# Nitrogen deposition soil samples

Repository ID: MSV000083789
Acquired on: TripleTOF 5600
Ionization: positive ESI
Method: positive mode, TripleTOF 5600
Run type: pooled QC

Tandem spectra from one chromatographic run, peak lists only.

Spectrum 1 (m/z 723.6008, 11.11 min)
384.329,2
723.599,100

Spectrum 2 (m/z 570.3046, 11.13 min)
107.050,17
119.049,7
133.062,23
145.064,9
147.074,11
163.074,9
181.083,11
266.286,22
284.299,20
299.259,28
311.259,13
343.158,31
533.808,8
534.515,19
534.556,8
535.452,29
535.474,39
552.540,100

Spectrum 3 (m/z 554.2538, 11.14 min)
80.052,18
163.080,3
247.237,5
252.272,24
264.269,100
265.256,2
270.249,4
272.252,4
272.266,5
282.282,7
355.061,3
355.091,3
501.463,3
506.496,16
518.492,31
519.544,4
536.480,8
536.505,67

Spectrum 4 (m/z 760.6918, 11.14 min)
131.087,2
136.061,2
327.294,2
355.304,3
384.325,39
401.349,38
563.521,2
665.597,100
666.604,2
683.598,21
701.614,56
702.606,2
760.681,15

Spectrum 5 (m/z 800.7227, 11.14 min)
100.115,2
131.084,7
218.160,2
219.207,3
355.300,7
367.294,5
384.323,57
401.350,31
401.375,12
665.595,100
683.606,27
683.646,4
701.621,54
702.618,3
760.616,6
760.652,4

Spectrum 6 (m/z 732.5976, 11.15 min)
184.074,11
384.323,45
385.337,11
386.347,6
387.344,17
401.352,32
402.353,11
404.367,6
665.593,100
668.625,10
669.614,55
669.672,8
679.600,15
683.590,11
687.625,25
697.636,7
701.620,51
715.673,8

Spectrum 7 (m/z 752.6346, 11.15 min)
70.068,5
115.087,5
293.279,5
380.352,5
387.360,3
407.367,8
425.371,10
477.395,4
488.408,4
495.409,4
500.387,3
569.459,3
675.693,5
693.614,3
693.663,4
717.639,23
735.646,32
752.632,100

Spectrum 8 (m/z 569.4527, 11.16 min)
107.050,1
181.086,4
253.285,4
264.266,16
265.270,22
267.294,5
278.298,11
279.286,12
297.293,5
533.536,4
551.518,44
551.553,23
569.455,100

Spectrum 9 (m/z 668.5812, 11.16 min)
95.085,3
105.073,3
135.121,2
247.213,6
384.328,12
384.400,8
386.314,4
386.348,16
386.395,4
387.344,6
614.544,10
619.537,10
632.570,5
632.600,3
650.568,100
650.646,8
650.695,18
660.588,8

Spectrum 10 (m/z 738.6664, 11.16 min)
70.066,3
185.129,5
381.395,4
425.380,4
481.415,3
647.628,4
647.658,9
661.625,3
675.645,4
675.673,6
685.611,5
693.669,5
693.705,5
703.626,14
721.659,7
724.545,6
724.596,100
738.661,14

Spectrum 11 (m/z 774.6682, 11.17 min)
74.098,5
184.074,1
384.324,4
401.350,4
412.359,1
464.376,2
477.351,1
534.427,3
665.595,12
667.593,1
667.627,2
683.583,1
683.612,1
693.627,3
693.664,1
701.610,11
729.655,2
774.667,100

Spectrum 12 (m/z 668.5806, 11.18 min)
60.052,6
105.072,8
121.062,13
136.116,6
141.125,9
154.123,13
172.130,13
195.042,7
276.228,25
385.329,20
386.336,7
387.348,30
512.434,6
650.538,52
650.568,84
650.591,100
650.638,19
650.661,49
